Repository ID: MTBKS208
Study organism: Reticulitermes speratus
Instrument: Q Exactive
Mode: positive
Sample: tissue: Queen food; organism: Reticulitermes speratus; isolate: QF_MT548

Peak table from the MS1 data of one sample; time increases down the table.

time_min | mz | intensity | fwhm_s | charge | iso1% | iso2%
11.99 | 375.863 | 2.4e4 | 15 | - | - | -
12.02 | 458.873 | 3.4e4 | 10 | - | - | -
12.02 | 400.342 | 2.6e4 | 13 | - | - | -
12.05 | 271.319 | 9.7e4 | 21 | - | - | -
12.10 | 371.316 | 5.2e4 | 17 | - | - | -
12.10 | 273.221 | 2.6e4 | 17 | - | - | -
12.12 | 278.248 | 2.4e4 | 12 | - | - | -
12.18 | 242.284 | 9.4e4 | 10 | 1 | 18 | -
12.21 | 304.195 | 5.5e4 | 24 | - | - | -
12.21 | 304.292 | 3.7e4 | 36 | - | - | -
12.24 | 304.307 | 6.3e4 | 31 | - | - | -
12.24 | 248.186 | 2.8e4 | 42 | - | - | -
12.24 | 305.269 | 2.4e4 | 14 | - | - | -
12.28 | 422.290 | 3.8e4 | 28 | - | - | -
12.30 | 269.100 | 1.2e5 | 11 | 1 | 22 | -
12.30 | 746.563 | 2.5e4 | 38 | - | - | -
12.30 | 506.288 | 2.3e4 | 7 | - | - | -
12.33 | 776.573 | 4.1e4 | 7 | - | - | -
12.33 | 658.510 | 2.5e4 | 86 | - | - | -
12.33 | 296.965 | 2.3e4 | 7 | - | - | -
12.36 | 378.978 | 7.5e4 | 10 | - | - | -
12.36 | 527.859 | 6.9e4 | 10 | - | - | -
12.36 | 287.208 | 2.8e4 | 35 | - | - | -
12.36 | 226.159 | 2.4e4 | 246 | - | - | -
12.39 | 326.920 | 1.0e5 | 10 | - | - | -
12.39 | 371.850 | 9.9e4 | 10 | - | - | -
12.39 | 305.899 | 6.6e4 | 12 | - | - | -
12.39 | 398.812 | 5.9e4 | 16 | - | - | -
12.39 | 342.967 | 5.4e4 | 12 | - | - | -
12.39 | 314.850 | 4.7e4 | 12 | - | - | -
12.39 | 369.929 | 3.7e4 | 12 | - | - | -
12.39 | 458.873 | 3.7e4 | 24 | - | - | -
12.39 | 285.893 | 3.7e4 | 16 | - | - | -
12.39 | 330.823 | 3.1e4 | 10 | - | - | -
12.39 | 353.881 | 3.0e4 | 12 | - | - | -
12.39 | 402.821 | 2.9e4 | 28 | - | - | -
12.39 | 375.863 | 2.8e4 | 18 | - | - | -
12.39 | 515.740 | 2.6e4 | 54 | - | - | -
12.39 | 501.808 | 2.6e4 | 10 | - | - | -
12.39 | 492.749 | 2.5e4 | 19 | - | - | -
12.39 | 298.878 | 2.4e4 | 26 | - | - | -
12.39 | 449.814 | 2.4e4 | 12 | - | - | -
12.41 | 265.195 | 5.0e4 | 230 | - | - | -
12.44 | 304.314 | 3.7e4 | 16 | - | - | -
12.44 | 499.766 | 2.9e4 | 25 | - | - | -
12.47 | 732.547 | 7.1e4 | 7 | - | - | -
12.47 | 702.537 | 2.4e4 | 49 | - | - | -
12.51 | 599.319 | 5.0e4 | 8 | - | - | -
12.51 | 616.347 | 4.1e4 | 9 | - | - | -
12.54 | 305.232 | 3.3e4 | 58 | - | - | -
12.57 | 228.232 | 8.8e4 | 14 | - | - | -
12.57 | 339.326 | 5.8e4 | 11 | - | - | -
12.62 | 304.191 | 6.1e4 | 20 | - | - | -
12.62 | 688.521 | 5.6e4 | 8 | 1 | 41 | -
12.65 | 496.340 | 5.3e4 | 9 | - | - | -
12.65 | 468.304 | 3.9e4 | 30 | - | - | -
12.65 | 299.258 | 2.5e4 | 131 | - | - | -
12.72 | 644.495 | 9.9e4 | 10 | 1 | 32 | -
12.74 | 315.253 | 3.5e4 | 12 | - | - | -
12.86 | 600.469 | 1.3e5 | 9 | 1 | 38 | -
12.89 | 347.946 | 1.2e5 | 16 | - | - | -
12.89 | 304.297 | 5.5e4 | 26 | - | - | -
12.89 | 315.996 | 4.7e4 | 26 | - | - | -
12.89 | 298.347 | 2.8e4 | 12 | - | - | -
12.89 | 417.847 | 2.6e4 | 42 | - | - | -
12.94 | 426.358 | 5.8e4 | 10 | 1 | 33 | -
12.94 | 304.308 | 5.7e4 | 8 | - | - | -
12.96 | 304.272 | 6.7e4 | 105 | - | - | -
12.99 | 304.313 | 4.1e4 | 7 | - | - | -
13.03 | 304.303 | 7.7e4 | 36 | 1 | 15 | -
13.03 | 251.128 | 2.6e4 | 27 | - | - | -
13.03 | 375.863 | 2.4e4 | 18 | - | - | -
13.12 | 227.070 | 6.2e4 | 848 | - | - | -
13.12 | 786.062 | 3.1e4 | 7 | - | - | -
13.12 | 336.326 | 2.7e4 | 9 | - | - | -
13.16 | 321.206 | 2.8e4 | 68 | - | - | -
13.18 | 430.247 | 7.9e4 | 10 | - | - | -
13.18 | 305.269 | 2.5e4 | 15 | - | - | -
13.18 | 285.221 | 2.5e4 | 12 | - | - | -
13.23 | 527.859 | 9.8e4 | 14 | - | - | -
13.23 | 303.885 | 7.1e4 | 8 | - | - | -
13.23 | 350.947 | 6.4e4 | 15 | - | - | -
13.23 | 614.484 | 3.3e4 | 120 | - | - | -
13.23 | 275.258 | 2.7e4 | 14 | - | - | -
13.23 | 336.967 | 2.5e4 | 45 | - | - | -
13.23 | 273.122 | 2.3e4 | 78 | - | - | -
13.32 | 378.978 | 1.3e5 | 16 | - | - | -
13.32 | 359.947 | 1.1e5 | 7 | - | - | -
13.32 | 317.936 | 8.0e4 | 12 | - | - | -
13.32 | 380.017 | 6.9e4 | 12 | - | - | -
13.32 | 393.066 | 6.4e4 | 13 | - | - | -
13.32 | 377.019 | 5.1e4 | 15 | - | - | -
13.32 | 364.962 | 2.3e4 | 22 | - | - | -
13.32 | 251.000 | 2.3e4 | 52 | - | - | -
13.38 | 840.072 | 2.4e4 | 9 | - | - | -
13.44 | 463.131 | 4.2e4 | 9 | - | - | -
13.44 | 304.182 | 3.5e4 | 13 | - | - | -
13.47 | 480.157 | 9.6e4 | 9 | 1 | 40 | 19
13.50 | 304.192 | 7.7e4 | 38 | - | - | -
13.52 | 304.309 | 7.8e4 | 16 | - | - | -
